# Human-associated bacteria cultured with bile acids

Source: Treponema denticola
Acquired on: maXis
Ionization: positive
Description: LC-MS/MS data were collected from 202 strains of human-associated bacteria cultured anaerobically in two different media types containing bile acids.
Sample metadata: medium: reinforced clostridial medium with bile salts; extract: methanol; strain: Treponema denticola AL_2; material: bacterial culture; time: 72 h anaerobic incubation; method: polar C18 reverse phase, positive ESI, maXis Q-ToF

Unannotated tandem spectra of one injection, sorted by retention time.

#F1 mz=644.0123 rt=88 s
moderate (10-30%): 129.1020 169.0964 175.1188 213.1248 300.1180 411.7101 482.2365 486.2218 488.1945 499.6700 502.7068 641.2861 642.3043
intense (above 30% of base peak): 644.0064

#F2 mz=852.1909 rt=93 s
faint (below 10%): 185.1711 232.1739 405.1712 623.0342
moderate (10-30%): 86.0973 230.1577 622.0303
intense (above 30% of base peak): 229.1539 231.1704

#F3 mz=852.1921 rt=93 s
faint (below 10%): 183.1500 185.1651 232.1737 233.1810 623.0322
moderate (10-30%): 86.0971 230.1591 622.0325
intense (above 30% of base peak): 229.1549 231.1702

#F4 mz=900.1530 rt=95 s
faint (below 10%): 147.0460 262.1062
moderate (10-30%): 116.0704 136.0761 280.1360
intense (above 30% of base peak): 279.1339

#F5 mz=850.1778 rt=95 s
faint (below 10%): 232.1742 622.0293 623.0246
moderate (10-30%): 86.0971 230.1577 231.1705
intense (above 30% of base peak): 229.1547

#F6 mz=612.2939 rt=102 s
faint (below 10%): 358.1767
moderate (10-30%): 136.0771 155.0809 171.0756 187.1057 244.1270 256.1271 268.1260 357.1826 408.1846 426.1991 455.2334 511.2471
intense (above 30% of base peak): 454.2286

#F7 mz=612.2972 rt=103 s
faint (below 10%): 142.0496 171.0813 286.1464 323.1688
moderate (10-30%): 155.0723 187.1105 244.1306 268.1289 408.1821 426.1955 612.2969
intense (above 30% of base peak): 357.1829 454.2292 455.2346

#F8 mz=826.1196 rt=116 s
faint (below 10%): 146.0595 189.0768
moderate (10-30%): 205.0966 623.0292
intense (above 30% of base peak): 188.0709 622.0280

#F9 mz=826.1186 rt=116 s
faint (below 10%): 189.0743 624.0281
moderate (10-30%): 205.0971 623.0310
intense (above 30% of base peak): 188.0701 622.0288

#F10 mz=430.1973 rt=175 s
faint (below 10%): 84.0456 261.1302 270.1318 287.1580 366.1800 366.6815 381.6708 407.2000
moderate (10-30%): 86.0976 316.1430
intense (above 30% of base peak): 310.1552 380.6636 381.1638 430.1966

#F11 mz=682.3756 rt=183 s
moderate (10-30%): 84.0828 86.0613 102.0519 112.0878 147.0821 171.0782 173.0862 189.1215 256.1709 268.1247 309.1550 581.3171
intense (above 30% of base peak): 86.0977 302.1703

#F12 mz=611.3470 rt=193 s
moderate (10-30%): 197.1247 212.1105 217.1357 229.1576 242.1488 295.1862 358.2105 395.2714 455.2642 583.3282 584.3355 585.3342
intense (above 30% of base peak): 245.1139 296.1977

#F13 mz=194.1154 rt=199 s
faint (below 10%): 80.9472 84.9576 103.0558 134.0893 137.0411 140.1040 148.1650 168.9212 178.0752 192.0911 194.1138
moderate (10-30%): 136.0482
intense (above 30% of base peak): 107.0490 135.0444

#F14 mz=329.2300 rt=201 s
faint (below 10%): 125.0277 126.0934 132.9629 182.1219 235.0759 235.1349 238.9957 241.0886 242.0801 248.0753 273.8694 303.0941
moderate (10-30%): 168.1017
intense (above 30% of base peak): 329.2294

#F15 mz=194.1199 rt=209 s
faint (below 10%): 79.0533 81.0350 130.0752 132.9286 134.0697 149.1086 150.0891 179.1054
moderate (10-30%): 108.0551 136.0476 151.0375 194.1187
intense (above 30% of base peak): 107.0499 135.0431

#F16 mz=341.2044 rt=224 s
faint (below 10%): 154.0711 309.1225 316.1511
moderate (10-30%): 108.0499 126.0907 140.0736 144.9939 146.0569 202.1046 235.0985 235.1324 295.2072 318.1826
intense (above 30% of base peak): 182.1169

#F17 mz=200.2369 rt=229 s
faint (below 10%): 76.9292 98.9456 102.0934 115.9593 183.1101 194.9895
moderate (10-30%): 91.0521 116.1441 117.1507 149.1157 156.9643 158.9698 192.0646
intense (above 30% of base peak): 200.2359

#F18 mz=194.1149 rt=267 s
faint (below 10%): 74.9753 84.0359 84.9617 98.9791 122.0855 138.9861 150.9350 169.0050
moderate (10-30%): 106.0736 136.0485 190.9676 194.1180
intense (above 30% of base peak): 107.0490 135.0435

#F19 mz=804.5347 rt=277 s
moderate (10-30%): 86.0970 120.0027 200.9542 214.1562 257.0851 383.6958 520.2363 528.2111 645.3029 666.6653 726.7431 726.9053 786.3616
intense (above 30% of base peak): 804.5433

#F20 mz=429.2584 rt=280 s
faint (below 10%): 144.0809 164.9154 183.0484 270.8770 274.9372 302.1687 318.8677 321.0099 325.0498 382.9057 383.0203
moderate (10-30%): 151.9738 412.2602
intense (above 30% of base peak): 429.2608

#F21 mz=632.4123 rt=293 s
faint (below 10%): 337.2526 357.2660 374.2751 419.2661 432.2796 448.2444 466.2592 483.2599
moderate (10-30%): 356.2674 373.2747 431.2771 447.2411
intense (above 30% of base peak): 355.2634 465.2527

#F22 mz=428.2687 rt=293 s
faint (below 10%): 145.1010 147.1163 213.1649 245.1542 254.2007 259.1709 319.2419 337.2533 338.2622 357.2736 373.2756 411.2221
intense (above 30% of base peak): 355.2636 356.2670

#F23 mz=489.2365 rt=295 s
moderate (10-30%): 80.9476 82.9447 209.1297 411.2243 432.2733 454.2048 455.2444 471.2682 483.2650
intense (above 30% of base peak): 431.2790 433.2401 447.2428 453.2572 465.2497

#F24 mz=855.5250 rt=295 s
faint (below 10%): 227.1411 432.2862 483.2055 503.7542 653.4092 753.4778
moderate (10-30%): 431.2775 448.2458 453.2534 466.2636 483.2606
intense (above 30% of base peak): 447.2434 465.2536 855.5331

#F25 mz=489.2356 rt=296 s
moderate (10-30%): 82.9491 227.1447 432.2904 449.2315 449.2890
intense (above 30% of base peak): 80.9473 429.2390 431.2788 433.2404 447.2418 453.2543 465.2552 483.2638 489.2382

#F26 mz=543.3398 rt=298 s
moderate (10-30%): 204.8889 282.9325 389.1579 400.9466 429.2271 447.2358 453.2590 466.2641 505.2031 507.2061 511.2146
intense (above 30% of base peak): 465.2531 483.2573 543.3389

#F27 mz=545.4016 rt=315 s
faint (below 10%): 172.0057 347.1100 393.0277 429.2563 465.7473
moderate (10-30%): 90.9723 143.0814 313.8347 372.0367 399.0840 415.8647 447.2404 458.8686
intense (above 30% of base peak): 545.3980

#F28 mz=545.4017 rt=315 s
faint (below 10%): 115.9609 128.9565 187.0229 194.9402 229.1194 243.9230 282.9962 301.0176 302.1250 469.2209 494.9788 539.5686 543.0959
intense (above 30% of base peak): 545.4027

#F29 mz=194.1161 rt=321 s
faint (below 10%): 77.0400 85.0954 93.0569 95.0619 122.0684 166.0825 172.0355 174.1272 179.0711 188.9660
moderate (10-30%): 108.0549 136.0456
intense (above 30% of base peak): 107.0477 135.0439

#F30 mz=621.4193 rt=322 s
faint (below 10%): 269.9382 289.9413 351.9598 457.9882
moderate (10-30%): 331.9547 393.9696 413.9772 415.9735 455.9865 475.9951 541.0072 558.0156
intense (above 30% of base peak): 477.9887 540.0049

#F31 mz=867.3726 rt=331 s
faint (below 10%): 128.9506 200.9495 201.1033 226.9511 236.9004 337.2049 360.1404 437.1898 457.1813 528.9636 847.7357
moderate (10-30%): 454.1698 455.1661
intense (above 30% of base peak): 453.1708

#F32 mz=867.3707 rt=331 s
faint (below 10%): 84.0796 198.1301 350.8283 433.1000 437.1879 454.0751 609.8149 707.0325 714.9565 737.8005 758.7139
moderate (10-30%): 454.1683 455.1677
intense (above 30% of base peak): 453.1668

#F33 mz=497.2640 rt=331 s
faint (below 10%): 160.8950 364.8662
moderate (10-30%): 90.9784 154.9975 158.9969 175.1164 186.8972 251.0135 258.1152 304.0329 439.1974
intense (above 30% of base peak): 83.0597 437.1896 438.1912

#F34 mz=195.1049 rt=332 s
faint (below 10%): 95.0472 108.0544 121.0297 121.0743 136.0482 136.9291 149.0598 167.0681
intense (above 30% of base peak): 107.0504 135.0448

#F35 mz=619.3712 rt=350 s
faint (below 10%): 125.9917 289.9423 351.9594 457.9829 541.0105
moderate (10-30%): 331.9537 393.9721 413.9758 415.9740 455.9909 475.9922
intense (above 30% of base peak): 477.9901 540.0058 558.0139

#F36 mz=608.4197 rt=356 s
faint (below 10%): 243.2108 247.1688 339.2670 359.2870 403.2679 412.2719 432.2528 450.2585 468.2700
moderate (10-30%): 358.2828 431.2493 449.2563 467.2668
intense (above 30% of base peak): 357.2787

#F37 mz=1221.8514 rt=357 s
faint (below 10%): 439.2682 455.2791 823.5375 826.5543 827.5385 828.5397
moderate (10-30%): 438.2681 824.5444 825.5472 831.5670
intense (above 30% of base peak): 437.2650 829.5569 830.5607

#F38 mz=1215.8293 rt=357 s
faint (below 10%): 431.2601 438.2643 826.5516 827.5342
moderate (10-30%): 437.2631 825.5460 830.5632
intense (above 30% of base peak): 823.5383 824.5455 829.5563

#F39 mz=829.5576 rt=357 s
faint (below 10%): 184.0766 416.2805 433.2781 438.1904 439.1956 439.2648 455.2715 635.3821 825.5410
moderate (10-30%): 415.2859 438.2675
intense (above 30% of base peak): 437.1957 437.2641 829.5587

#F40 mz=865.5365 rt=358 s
faint (below 10%): 80.9497 82.9432 225.1268 415.2882 416.2900 439.2715 715.8683 720.9263 823.5507
moderate (10-30%): 476.2356
intense (above 30% of base peak): 437.2666 473.2413 474.2437 475.2373

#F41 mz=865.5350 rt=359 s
faint (below 10%): 82.9466 102.0542 249.0853 342.8806 431.2505 599.9471 747.2715
moderate (10-30%): 80.9491 438.2682 476.2413
intense (above 30% of base peak): 437.2648 473.2387 474.2438 475.2384

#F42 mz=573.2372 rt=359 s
faint (below 10%): 99.0431 99.9897 180.9001 314.9887 378.2421 408.2009 408.9682 527.1337 529.2451
moderate (10-30%): 438.2116 438.2698 453.2618
intense (above 30% of base peak): 437.2675 505.2490

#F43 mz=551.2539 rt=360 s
faint (below 10%): 158.9642 393.1629 413.2554 415.2911 439.2602 453.2503 455.2978 506.2589 516.2167 521.0980
moderate (10-30%): 213.8772 505.2419
intense (above 30% of base peak): 437.2654 438.2714

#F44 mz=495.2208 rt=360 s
faint (below 10%): 97.1010 178.0816 433.1862 433.2523 455.2711 495.2244
moderate (10-30%): 212.9418 241.1939 359.1931 372.2262 376.1014 449.2562
intense (above 30% of base peak): 437.2639 438.2665

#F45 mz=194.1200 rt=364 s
faint (below 10%): 109.1059 119.0757 121.0742 135.0184 141.9697 153.0731 171.0131
moderate (10-30%): 105.0741 136.0484
intense (above 30% of base peak): 107.0492 135.0442

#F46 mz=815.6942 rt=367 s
moderate (10-30%): 90.9750 125.0013 135.0005 158.9697 186.0721 200.9551 264.1314 434.8605 464.2172 611.2077 641.0613 645.3864 676.9914
intense (above 30% of base peak): 184.0746

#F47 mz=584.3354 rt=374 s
faint (below 10%): 113.0595 184.8841 216.9436 226.9543 242.9799 245.1356 314.8471 321.1450 391.9756 394.9109 558.0150
moderate (10-30%): 128.9563 459.2547
intense (above 30% of base peak): 584.3344

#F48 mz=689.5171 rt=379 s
faint (below 10%): 216.9289 216.9584 264.9372 336.9291 352.8943 381.0046 397.2203 413.1999 428.1694 474.1555 536.8217 540.7851 565.1965
intense (above 30% of base peak): 689.5144

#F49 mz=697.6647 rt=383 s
faint (below 10%): 140.0692 163.0244 174.9506 181.0701 186.9155
moderate (10-30%): 90.9780 158.9591 200.9476 218.9225 226.9502 229.1472 362.3282
intense (above 30% of base peak): 360.3217 361.3271

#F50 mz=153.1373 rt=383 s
faint (below 10%): 99.0908 109.0874 111.0918
moderate (10-30%): 96.0799 125.1070
intense (above 30% of base peak): 153.1402

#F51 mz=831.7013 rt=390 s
faint (below 10%): 86.0980 362.9247 377.2433 420.8796 440.8201 488.8837 500.1302 581.4088 699.0999 778.6038 831.7050
moderate (10-30%): 185.0753 689.6446
intense (above 30% of base peak): 184.0737

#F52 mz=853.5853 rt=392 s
moderate (10-30%): 158.9666 184.0734 200.9504 242.9415 295.9236 315.1928 336.8585 514.8821 670.6064 713.0189 794.5923 815.2136
intense (above 30% of base peak): 226.9533 853.5862

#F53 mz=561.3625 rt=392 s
faint (below 10%): 82.9434 195.0595 232.8856 259.1215 282.8924
moderate (10-30%): 90.9798 120.0039 158.9706 287.0196 353.8680 436.7632 437.2611 503.2437
intense (above 30% of base peak): 561.3622

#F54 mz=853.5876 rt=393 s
moderate (10-30%): 86.0956 158.9649 184.0777 216.9235 226.9559 302.8538 378.9106 447.9079 456.8499 563.8688 670.6113 794.5946 795.6015
intense (above 30% of base peak): 853.5791

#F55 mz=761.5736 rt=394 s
faint (below 10%): 144.9342 216.9392 419.1322 453.2458 579.3089 601.6127
moderate (10-30%): 90.9757 184.0741 201.9557 218.9205 336.9270 352.9059 394.9106
intense (above 30% of base peak): 761.5728

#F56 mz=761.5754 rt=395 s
faint (below 10%): 90.9779 295.1163 332.8340 411.1046 419.3434 430.8398 447.2021 450.1798 576.5048 662.6183
moderate (10-30%): 184.0722 226.9517 322.2395
intense (above 30% of base peak): 761.5767

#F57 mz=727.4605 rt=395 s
faint (below 10%): 184.8911 238.9314 241.0183 254.8946 263.9874 348.9173 389.8524 390.8470 524.8339 594.1268
moderate (10-30%): 90.9776 200.9503 320.8672
intense (above 30% of base peak): 727.4624

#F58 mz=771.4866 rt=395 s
faint (below 10%): 566.8000 634.2734
moderate (10-30%): 158.9650 184.0748 240.9673 297.2643 358.2813 362.9194 437.1847 439.9299 534.9991
intense (above 30% of base peak): 226.9517 357.2758 771.4824

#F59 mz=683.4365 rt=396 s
faint (below 10%): 137.0985 158.9600 199.1017 216.9206 224.9711 257.1844 271.9807 315.1907 421.3461 476.8121 477.2368 501.1875 618.4125
intense (above 30% of base peak): 683.4319

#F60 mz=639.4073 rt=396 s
faint (below 10%): 90.9737 184.8896 185.0809 200.9548 228.9698 285.1266 294.7407 372.1733 411.1010 432.7862 432.8710 453.0694 527.7939
intense (above 30% of base peak): 639.4125

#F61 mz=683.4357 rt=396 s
faint (below 10%): 200.9567 226.9474 265.8724 272.9790 289.9605 462.8793 516.1713 550.2648 665.1417 680.4417 681.2480 681.3375
moderate (10-30%): 355.2568
intense (above 30% of base peak): 683.4375

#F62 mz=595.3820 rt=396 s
faint (below 10%): 121.0252 184.0687 184.8910 200.9548 310.8551 346.7905 396.4005 412.1997 439.2094 441.2563 537.2377
moderate (10-30%): 252.8785 320.8691
intense (above 30% of base peak): 595.3802

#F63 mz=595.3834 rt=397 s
faint (below 10%): 84.0807 158.9639 184.8887 201.9570 220.0393 252.8836 258.9076 320.8743 352.8416 362.9154 411.3944 555.1330
moderate (10-30%): 200.9500
intense (above 30% of base peak): 595.3797

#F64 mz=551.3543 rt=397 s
faint (below 10%): 97.1025 184.8818 228.0300 284.8326 287.1490 305.2085 320.9510 341.2115 344.2174 488.2887 498.3110 505.2427 519.3718
intense (above 30% of base peak): 551.3551

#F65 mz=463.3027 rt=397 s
moderate (10-30%): 129.0770 156.0685 185.8912 195.0022 200.9564 219.2067 351.0084 364.8335 366.2544 367.1987 383.2947 402.2806 442.3185
intense (above 30% of base peak): 463.3033

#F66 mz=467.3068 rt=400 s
faint (below 10%): 126.9743 286.0325 288.0235 317.2079 343.2263 450.8313
moderate (10-30%): 128.9547 136.0106 179.1045 184.8923 270.0213 347.7782 357.1439
intense (above 30% of base peak): 467.3075

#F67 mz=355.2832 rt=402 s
faint (below 10%): 95.0153 97.0638 119.0519 149.0590 151.0804 155.0893 163.0361 208.0765 228.1640
moderate (10-30%): 80.9468 101.0416 114.0508 125.1359
intense (above 30% of base peak): 355.2820

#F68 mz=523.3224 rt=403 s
faint (below 10%): 90.9774 184.0749 198.1117 271.8929 321.8658 359.2608 463.2804 521.3587 521.8151
moderate (10-30%): 184.8851 320.8632 456.3379 457.3491
intense (above 30% of base peak): 455.3333

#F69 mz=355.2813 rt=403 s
faint (below 10%): 85.1006 90.9763 95.0137 149.1012 158.9609 218.0799 223.1181 253.2048 287.1664 315.2728
moderate (10-30%): 80.9482 119.0595 261.1749
intense (above 30% of base peak): 355.2812

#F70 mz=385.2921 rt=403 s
faint (below 10%): 85.1009 137.0937 151.1516 184.9719 193.1599 195.1041 269.2511 301.1800 326.1487 340.0519 383.2755
moderate (10-30%): 184.8839 324.3439
intense (above 30% of base peak): 385.2945

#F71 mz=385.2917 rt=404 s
faint (below 10%): 167.0084 193.0843 216.0392 226.0348 229.0203 269.8610 299.0678 381.1889
moderate (10-30%): 82.9493 182.8953 202.9058 236.9686
intense (above 30% of base peak): 383.2809 385.2943

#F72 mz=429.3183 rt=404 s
faint (below 10%): 80.9482 111.1162 132.9880 159.9685 162.0515 172.1178 215.1349 224.8848 226.9479 256.0630 301.1069
intense (above 30% of base peak): 90.9774 158.9671 429.3174

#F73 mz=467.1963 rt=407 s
faint (below 10%): 80.9472 184.8875 216.9800 236.1748 276.2316 282.0551 283.2560 309.1586 417.2885 419.1584 447.2603
moderate (10-30%): 253.1432 332.2284
intense (above 30% of base peak): 331.2205

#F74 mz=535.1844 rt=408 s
faint (below 10%): 81.0711 104.9947 200.9535 228.1231 285.8134 322.1585 406.1526 513.0018 532.3909 533.2869
moderate (10-30%): 128.9535 264.2689
intense (above 30% of base peak): 331.2260 332.2281

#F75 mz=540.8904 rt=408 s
faint (below 10%): 90.9740 226.9539 253.2724 254.9766 256.2723 283.2803 290.9442 520.5073
moderate (10-30%): 184.8916 265.2740 282.2801 336.9306
intense (above 30% of base peak): 200.9529 264.2684

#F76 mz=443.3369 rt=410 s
faint (below 10%): 77.0412 128.9565 137.0616 184.8908 223.1009 239.9731 255.1541 336.7418 341.2105 434.1836
moderate (10-30%): 166.9790 176.0708 441.4671
intense (above 30% of base peak): 443.3378

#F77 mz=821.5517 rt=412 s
faint (below 10%): 96.0834 148.9831 200.9573 342.8898 343.2099 453.2309 456.8575 818.6894
moderate (10-30%): 184.8903 185.0766 226.9447 641.6338
intense (above 30% of base peak): 184.0734 821.5521

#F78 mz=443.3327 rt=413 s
faint (below 10%): 83.0597 101.0605 124.0826 131.0075 174.0101 242.8662 257.1603 349.3692 399.1367 400.3621 413.1157 441.3094
moderate (10-30%): 128.9537
intense (above 30% of base peak): 443.3350

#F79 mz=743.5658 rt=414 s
faint (below 10%): 140.0639 173.0535 201.9594 226.9538 264.9270 404.9099 461.4029 472.9052 685.4902 723.1699 740.5397
moderate (10-30%): 200.9550 336.9265
intense (above 30% of base peak): 743.5637

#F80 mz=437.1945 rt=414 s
faint (below 10%): 179.0686 225.0627 252.8793 291.1530 333.1410 339.2717
moderate (10-30%): 175.1493 185.8917 303.1201 361.3191 377.2446 435.3431
intense (above 30% of base peak): 184.8861 437.1951

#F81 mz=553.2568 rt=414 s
faint (below 10%): 158.9614 210.0446 216.9267 281.0056 284.8099 289.2002 298.3404 332.7911 419.1723 419.1940 438.2849 551.6326
moderate (10-30%): 550.6276
intense (above 30% of base peak): 553.2568

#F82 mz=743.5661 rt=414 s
faint (below 10%): 158.9682 184.0776 216.9509 227.9517 343.2169 371.1082 472.9180 487.3889 673.4945 741.4981
moderate (10-30%): 226.9513
intense (above 30% of base peak): 200.9536 336.9243 743.5629

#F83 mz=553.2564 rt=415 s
faint (below 10%): 80.9501 109.1065 200.9541 216.9223 289.0880 351.9314 420.1845 490.5408 550.4577 551.3464 551.6160
moderate (10-30%): 419.1804 550.6248
intense (above 30% of base peak): 553.2561

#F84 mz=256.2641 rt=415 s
faint (below 10%): 89.0625 135.0953 144.1355 186.8812 189.1962 214.2207
moderate (10-30%): 85.1033 88.0761 102.0930 254.1418
intense (above 30% of base peak): 256.2621

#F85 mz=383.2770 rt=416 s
faint (below 10%): 91.0543 131.0088 189.1668 211.1494 275.0855 293.0675 315.1885 324.3242 340.3450 354.2552
intense (above 30% of base peak): 383.2753

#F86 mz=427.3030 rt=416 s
faint (below 10%): 189.0133 255.1392 311.2809 329.1586 359.2391 368.3528 382.3028 425.1993 425.2483
moderate (10-30%): 226.9531 425.2922
intense (above 30% of base peak): 90.9779 158.9634 427.3032

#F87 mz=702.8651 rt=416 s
faint (below 10%): 184.0727 200.9547 226.9906 294.8630 430.9166 445.2779 506.1419 571.1957 660.2792 699.4634
moderate (10-30%): 90.9768 158.9620 362.9207
intense (above 30% of base peak): 226.9505

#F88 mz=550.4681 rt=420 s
intense (above 30% of base peak): 90.9756 105.0691 163.0711 169.0379 195.0025 281.2954 284.8190 285.0088 363.2666 493.9916 508.2806 535.2899 547.8723 548.3171

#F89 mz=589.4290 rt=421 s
faint (below 10%): 128.9536 184.8899 250.1760 382.9214 388.8453 552.7251 586.3517
moderate (10-30%): 248.8814 252.8791 318.8622 320.8596 587.5303
intense (above 30% of base peak): 83.0603 589.4205
